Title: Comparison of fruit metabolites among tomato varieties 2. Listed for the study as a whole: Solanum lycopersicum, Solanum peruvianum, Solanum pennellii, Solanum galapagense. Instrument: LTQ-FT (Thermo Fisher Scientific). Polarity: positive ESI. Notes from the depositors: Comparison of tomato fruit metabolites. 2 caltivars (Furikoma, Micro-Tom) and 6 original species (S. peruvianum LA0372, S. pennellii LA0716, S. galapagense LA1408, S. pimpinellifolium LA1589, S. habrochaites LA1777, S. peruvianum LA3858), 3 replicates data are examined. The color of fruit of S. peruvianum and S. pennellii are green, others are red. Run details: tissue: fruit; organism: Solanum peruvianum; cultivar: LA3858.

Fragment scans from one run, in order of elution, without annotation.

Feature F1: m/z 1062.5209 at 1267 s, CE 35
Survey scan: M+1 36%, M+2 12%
[426.338, 166]
[444.383, 999]
[606.422, 296]
[738.379, 32]
[768.358, 63]
[900.328, 71]
[930.474, 403]
[1030.489, 42]
[1044.433, 35]

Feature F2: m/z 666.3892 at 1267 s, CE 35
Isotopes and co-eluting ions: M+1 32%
[577.265, 37]
[606.314, 999]
[648.336, 67]

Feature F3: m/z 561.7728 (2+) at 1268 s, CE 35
[316.277, 161]
[345.203, 159]
[363.433, 222]
[381.269, 156]
[398.442, 231]
[399.655, 224]
[470.774, 231]
[474.442, 350]
[475.177, 396]
[481.535, 229]
[533.511, 999]
[543.209, 956]
[543.961, 186]
[553.205, 230]

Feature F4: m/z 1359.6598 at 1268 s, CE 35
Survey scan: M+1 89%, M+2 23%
[588.174, 680]
[973.761, 246]
[975.363, 398]
[1194.773, 999]

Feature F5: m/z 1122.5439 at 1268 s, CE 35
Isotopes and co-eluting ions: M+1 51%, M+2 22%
[426.361, 45]
[444.431, 297]
[504.425, 55]
[606.363, 117]
[900.288, 31]
[930.434, 88]
[972.421, 31]
[989.863, 33]
[990.509, 44]
[1062.408, 999]
[1104.392, 169]

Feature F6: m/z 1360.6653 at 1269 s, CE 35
[556.059, 257]
[1021.283, 323]
[1023.025, 124]
[1068.168, 208]
[1267.392, 202]
[1300.566, 999]

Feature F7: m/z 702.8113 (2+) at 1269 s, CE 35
[411.196, 291]
[520.196, 391]
[522.072, 782]
[530.466, 270]
[531.432, 552]
[541.382, 276]
[548.623, 452]
[574.230, 365]
[591.942, 300]
[627.462, 405]
[684.032, 999]
[686.366, 558]
[693.560, 403]
[934.626, 269]

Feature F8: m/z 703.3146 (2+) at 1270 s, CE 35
[347.100, 420]
[525.680, 535]
[541.244, 739]
[602.139, 566]
[606.153, 409]
[630.265, 515]
[638.510, 553]
[649.731, 689]
[651.432, 393]
[684.768, 999]
[685.500, 618]
[691.146, 563]
[798.962, 552]
[824.490, 723]

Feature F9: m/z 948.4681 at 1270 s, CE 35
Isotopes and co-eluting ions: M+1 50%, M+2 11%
[750.431, 33]
[888.299, 999]
[930.423, 56]

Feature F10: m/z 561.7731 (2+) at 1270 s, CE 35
[381.472, 234]
[399.320, 521]
[400.300, 648]
[432.219, 221]
[474.088, 371]
[474.911, 427]
[502.483, 259]
[515.458, 208]
[533.346, 999]
[543.389, 501]
[544.325, 190]
[646.523, 233]
[691.282, 299]
[856.487, 371]

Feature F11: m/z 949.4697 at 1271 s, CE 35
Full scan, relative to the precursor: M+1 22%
[888.397, 437]
[889.440, 999]
[931.441, 51]

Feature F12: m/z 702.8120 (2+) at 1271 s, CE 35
[378.123, 461]
[433.015, 339]
[522.513, 474]
[548.897, 299]
[555.347, 307]
[564.289, 290]
[574.394, 716]
[603.593, 423]
[627.428, 264]
[634.762, 317]
[658.888, 319]
[666.164, 327]
[684.091, 999]
[685.134, 568]

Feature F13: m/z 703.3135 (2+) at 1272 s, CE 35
[541.460, 997]
[549.057, 362]
[571.744, 630]
[581.552, 365]
[588.478, 999]
[613.419, 354]
[629.621, 670]
[638.759, 604]
[659.092, 484]
[685.262, 950]
[786.716, 605]
[817.205, 552]
[948.234, 612]
[1052.739, 382]

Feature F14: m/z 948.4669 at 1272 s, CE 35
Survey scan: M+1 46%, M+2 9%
[606.186, 40]
[888.352, 999]
[930.560, 49]

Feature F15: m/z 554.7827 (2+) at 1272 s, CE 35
[407.235, 407]
[457.391, 315]
[460.827, 411]
[490.987, 255]
[510.449, 413]
[518.843, 327]
[520.514, 247]
[536.232, 999]
[538.315, 261]
[539.066, 333]
[542.600, 284]
[548.035, 676]
[576.062, 462]
[691.816, 305]

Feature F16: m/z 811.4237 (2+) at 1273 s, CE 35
[666.204, 129]
[680.234, 535]
[680.958, 175]
[722.818, 124]
[723.536, 67]
[736.805, 999]
[737.579, 270]
[788.492, 244]
[793.976, 114]
[1066.468, 77]
[1164.518, 76]
[1165.532, 167]
[1166.432, 61]
[1222.500, 55]

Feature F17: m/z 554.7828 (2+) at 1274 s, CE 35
[376.277, 282]
[495.686, 328]
[510.928, 255]
[532.092, 264]
[534.192, 557]
[536.186, 999]
[539.819, 410]
[548.389, 325]
[577.276, 384]
[632.710, 468]
[634.360, 340]
[691.342, 624]
[692.418, 332]
[702.581, 354]

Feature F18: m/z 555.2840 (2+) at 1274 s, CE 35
[393.397, 475]
[407.345, 253]
[474.845, 440]
[481.555, 241]
[490.751, 537]
[533.324, 254]
[535.937, 243]
[537.254, 389]
[538.214, 999]
[542.986, 737]
[633.878, 427]
[692.208, 241]
[749.126, 329]
[823.166, 266]

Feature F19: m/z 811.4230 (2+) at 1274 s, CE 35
[666.197, 125]
[680.256, 514]
[680.986, 167]
[722.786, 115]
[736.784, 999]
[737.455, 325]
[788.380, 180]
[793.248, 65]
[794.049, 93]
[995.458, 61]
[1066.436, 81]
[1164.680, 90]
[1165.532, 209]
[1222.532, 92]

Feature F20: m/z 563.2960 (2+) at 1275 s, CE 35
[344.003, 150]
[400.312, 235]
[432.740, 214]
[475.285, 396]
[482.035, 164]
[489.512, 130]
[497.401, 191]
[531.737, 181]
[534.040, 999]
[536.372, 151]
[545.138, 228]
[549.311, 156]
[554.186, 266]
[857.433, 174]

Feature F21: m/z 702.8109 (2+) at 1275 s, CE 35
[378.305, 468]
[475.680, 288]
[504.288, 339]
[513.141, 520]
[539.955, 340]
[541.490, 385]
[547.506, 355]
[550.963, 487]
[569.360, 308]
[581.981, 373]
[601.983, 289]
[684.429, 999]
[806.197, 270]
[937.755, 314]

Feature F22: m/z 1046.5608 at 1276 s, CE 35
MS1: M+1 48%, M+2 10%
[1028.478, 999]
[1029.459, 37]

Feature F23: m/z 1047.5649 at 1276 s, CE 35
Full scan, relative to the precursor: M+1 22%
[1029.466, 999]

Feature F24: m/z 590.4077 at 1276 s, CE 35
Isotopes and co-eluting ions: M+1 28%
[255.232, 137]
[572.409, 999]
[573.378, 60]

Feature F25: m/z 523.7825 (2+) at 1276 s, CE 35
[197.177, 136]
[343.248, 145]
[374.518, 210]
[375.512, 662]
[376.305, 826]
[377.165, 141]
[393.228, 195]
[394.274, 941]
[448.241, 114]
[477.091, 156]
[480.229, 170]
[505.181, 999]
[506.313, 147]
[507.501, 189]

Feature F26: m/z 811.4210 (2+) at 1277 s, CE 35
[666.134, 158]
[680.260, 480]
[681.012, 145]
[723.031, 175]
[736.787, 999]
[737.475, 354]
[788.449, 199]
[789.092, 67]
[793.979, 75]
[1066.468, 80]
[1164.485, 61]
[1165.545, 206]
[1166.545, 64]
[1222.541, 105]

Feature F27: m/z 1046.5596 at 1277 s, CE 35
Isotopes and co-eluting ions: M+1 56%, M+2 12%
[1028.470, 999]
[1029.543, 38]

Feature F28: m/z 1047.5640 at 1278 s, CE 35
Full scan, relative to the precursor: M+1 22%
[1029.543, 999]

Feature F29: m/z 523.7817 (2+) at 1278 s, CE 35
[373.354, 88]
[374.461, 189]
[375.281, 467]
[376.175, 988]
[393.147, 107]
[394.260, 304]
[442.819, 103]
[468.966, 190]
[477.118, 87]
[487.152, 185]
[493.685, 145]
[505.147, 999]
[506.227, 100]
[514.658, 133]

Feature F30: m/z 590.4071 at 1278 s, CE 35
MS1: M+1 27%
[255.225, 118]
[561.419, 34]
[572.377, 999]
[573.328, 51]

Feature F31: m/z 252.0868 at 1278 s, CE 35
[206.071, 979]
[234.000, 999]

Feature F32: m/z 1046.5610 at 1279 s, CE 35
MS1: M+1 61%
[1028.539, 999]
[1029.613, 32]

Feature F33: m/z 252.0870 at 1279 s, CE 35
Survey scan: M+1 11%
[206.095, 985]
[233.987, 999]

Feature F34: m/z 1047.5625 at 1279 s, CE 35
[1029.496, 999]

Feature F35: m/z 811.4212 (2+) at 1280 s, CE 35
[666.186, 117]
[680.228, 397]
[680.963, 121]
[723.114, 121]
[728.243, 59]
[736.308, 92]
[737.110, 999]
[788.509, 186]
[793.844, 100]
[1066.462, 58]
[1164.452, 73]
[1165.547, 193]
[1166.561, 53]
[1222.536, 63]

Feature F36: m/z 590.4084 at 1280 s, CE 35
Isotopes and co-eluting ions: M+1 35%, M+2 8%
[255.175, 121]
[561.377, 33]
[572.327, 999]
[573.395, 41]

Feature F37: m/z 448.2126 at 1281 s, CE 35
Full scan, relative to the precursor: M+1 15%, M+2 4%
[145.127, 59]
[162.075, 87]
[173.177, 96]
[216.238, 66]
[302.079, 288]
[319.135, 999]
[373.245, 76]

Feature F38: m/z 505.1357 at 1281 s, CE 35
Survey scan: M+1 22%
[162.993, 84]
[273.226, 81]
[325.204, 62]
[412.336, 109]
[419.389, 46]
[430.301, 387]
[431.379, 221]
[442.748, 53]
[444.287, 999]
[445.299, 674]
[469.224, 44]
[486.306, 91]
[487.193, 257]
[488.247, 65]

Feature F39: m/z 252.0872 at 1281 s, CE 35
[206.034, 910]
[234.033, 999]

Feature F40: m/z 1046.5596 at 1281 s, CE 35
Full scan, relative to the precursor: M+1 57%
[1028.537, 999]

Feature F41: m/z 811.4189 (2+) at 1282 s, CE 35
[666.571, 95]
[680.283, 490]
[681.055, 99]
[722.814, 119]
[728.071, 77]
[736.782, 999]
[737.471, 269]
[788.492, 225]
[793.654, 95]
[1066.508, 57]
[1164.452, 81]
[1165.519, 183]
[1166.552, 56]
[1222.570, 84]

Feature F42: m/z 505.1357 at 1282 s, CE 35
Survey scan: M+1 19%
[163.159, 164]
[181.054, 44]
[273.136, 46]
[324.780, 81]
[383.362, 66]
[416.341, 39]
[430.352, 270]
[431.346, 149]
[444.314, 999]
[445.399, 288]
[486.253, 91]
[487.209, 283]

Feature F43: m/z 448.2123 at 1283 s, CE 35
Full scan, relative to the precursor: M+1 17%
[145.167, 53]
[162.059, 81]
[173.104, 65]
[216.184, 44]
[302.053, 262]
[319.119, 999]
[373.207, 74]

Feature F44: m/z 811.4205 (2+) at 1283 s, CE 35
[666.240, 148]
[680.228, 457]
[680.926, 213]
[722.848, 147]
[728.017, 70]
[736.765, 999]
[737.551, 285]
[788.618, 279]
[793.639, 89]
[1066.421, 63]
[1164.513, 82]
[1165.547, 186]
[1166.585, 62]
[1222.597, 77]

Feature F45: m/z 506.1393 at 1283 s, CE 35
[177.140, 252]
[338.231, 235]
[344.079, 271]
[359.036, 219]
[377.161, 129]
[399.278, 161]
[431.281, 304]
[432.124, 137]
[435.879, 588]
[444.202, 251]
[445.317, 545]
[446.439, 234]
[452.134, 266]
[488.072, 999]

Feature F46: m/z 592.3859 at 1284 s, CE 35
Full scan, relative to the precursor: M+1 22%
[255.188, 119]
[435.234, 172]
[573.659, 149]
[574.324, 999]
[575.326, 41]

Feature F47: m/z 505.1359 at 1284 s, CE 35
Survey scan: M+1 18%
[163.093, 97]
[181.131, 40]
[273.118, 39]
[325.139, 124]
[383.333, 32]
[413.454, 36]
[430.302, 214]
[431.374, 108]
[435.883, 32]
[444.335, 999]
[445.439, 221]
[486.503, 115]
[487.222, 171]

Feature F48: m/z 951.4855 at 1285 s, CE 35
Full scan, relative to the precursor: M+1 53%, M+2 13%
[485.221, 75]
[593.154, 142]
[631.860, 140]
[642.059, 117]
[764.221, 133]
[803.386, 94]
[822.436, 82]
[869.536, 125]
[871.059, 88]
[884.292, 125]
[889.221, 112]
[891.519, 999]
[932.439, 78]
[933.595, 83]

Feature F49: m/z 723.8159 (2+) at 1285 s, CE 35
[378.406, 99]
[383.120, 108]
[541.310, 85]
[543.251, 73]
[549.477, 82]
[562.248, 96]
[584.417, 78]
[666.783, 106]
[693.457, 176]
[705.474, 224]
[706.524, 999]
[711.258, 73]
[712.752, 100]
[854.336, 182]

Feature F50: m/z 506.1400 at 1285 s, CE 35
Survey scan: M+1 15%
[177.088, 174]
[318.224, 123]
[344.069, 123]
[359.193, 225]
[399.234, 119]
[403.448, 271]
[416.162, 265]
[431.186, 373]
[432.063, 125]
[435.746, 651]
[445.542, 348]
[446.450, 225]
[488.278, 999]
[490.906, 170]

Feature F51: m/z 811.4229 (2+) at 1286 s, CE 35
[666.104, 105]
[666.965, 65]
[679.761, 99]
[680.492, 432]
[722.973, 151]
[728.112, 78]
[736.423, 211]
[737.064, 999]
[788.528, 218]
[793.630, 99]
[1066.570, 73]
[1164.477, 71]
[1165.478, 173]
[1222.477, 70]

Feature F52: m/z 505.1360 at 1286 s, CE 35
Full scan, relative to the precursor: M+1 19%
[180.837, 36]
[280.936, 43]
[307.179, 42]
[325.003, 157]
[413.416, 67]
[414.904, 42]
[430.380, 382]
[435.684, 72]
[444.338, 999]
[445.260, 580]
[459.298, 50]
[486.248, 178]
[487.324, 233]
[495.990, 76]

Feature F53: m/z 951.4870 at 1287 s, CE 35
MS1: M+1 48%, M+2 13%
[627.389, 150]
[637.001, 165]
[652.086, 195]
[751.513, 197]
[752.562, 258]
[777.640, 122]
[789.323, 151]
[819.125, 167]
[834.444, 352]
[891.638, 999]
[892.602, 193]
[915.045, 175]
[933.205, 490]
[934.716, 353]

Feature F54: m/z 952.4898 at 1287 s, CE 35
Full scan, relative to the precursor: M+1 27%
[312.310, 306]
[378.127, 293]
[588.565, 288]
[693.736, 678]
[750.547, 289]
[752.165, 529]
[790.092, 749]
[790.865, 280]
[805.333, 628]
[822.894, 360]
[892.378, 999]
[895.721, 339]
[907.926, 639]
[934.358, 398]

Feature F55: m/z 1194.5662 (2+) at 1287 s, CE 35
[504.421, 152]
[606.393, 142]
[666.361, 279]
[804.300, 147]
[885.396, 495]
[966.417, 657]
[1047.374, 171]
[1104.403, 178]
[1113.381, 999]
[1128.497, 211]
[1164.578, 158]
[1266.381, 170]
[1560.511, 251]
[1722.521, 287]

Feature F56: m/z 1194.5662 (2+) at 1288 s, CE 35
[606.539, 252]
[666.334, 311]
[774.327, 238]
[804.372, 347]
[855.452, 312]
[885.318, 999]
[900.507, 328]
[966.433, 750]
[1032.424, 351]
[1113.296, 422]
[1164.525, 374]
[1176.616, 627]
[1560.528, 373]
[1722.557, 534]

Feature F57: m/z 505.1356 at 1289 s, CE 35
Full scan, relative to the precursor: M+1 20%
[343.187, 67]
[412.119, 46]
[413.424, 77]
[415.118, 61]
[423.665, 43]
[430.391, 999]
[431.406, 348]
[444.427, 564]
[445.414, 312]
[451.340, 37]
[455.319, 36]
[486.393, 86]
[487.288, 204]
[496.485, 40]

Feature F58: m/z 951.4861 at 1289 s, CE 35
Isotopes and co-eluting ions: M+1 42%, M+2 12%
[472.379, 67]
[479.929, 137]
[522.395, 74]
[524.315, 99]
[607.336, 86]
[627.596, 69]
[753.498, 206]
[774.357, 118]
[826.212, 145]
[833.841, 90]
[890.389, 125]
[891.419, 999]
[928.635, 220]
[933.450, 128]

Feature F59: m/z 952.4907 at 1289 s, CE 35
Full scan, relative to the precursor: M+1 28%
[519.845, 205]
[639.284, 156]
[643.348, 537]
[647.760, 280]
[752.695, 205]
[774.891, 354]
[790.224, 197]
[801.870, 351]
[823.416, 275]
[885.491, 199]
[886.216, 254]
[891.246, 485]
[892.407, 999]
[934.190, 201]

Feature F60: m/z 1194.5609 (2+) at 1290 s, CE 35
[606.488, 128]
[666.268, 192]
[774.403, 199]
[804.395, 340]
[828.289, 128]
[855.385, 135]
[885.439, 599]
[966.439, 388]
[1032.397, 125]
[1047.461, 157]
[1104.355, 119]
[1113.422, 999]
[1266.358, 145]
[1722.609, 193]
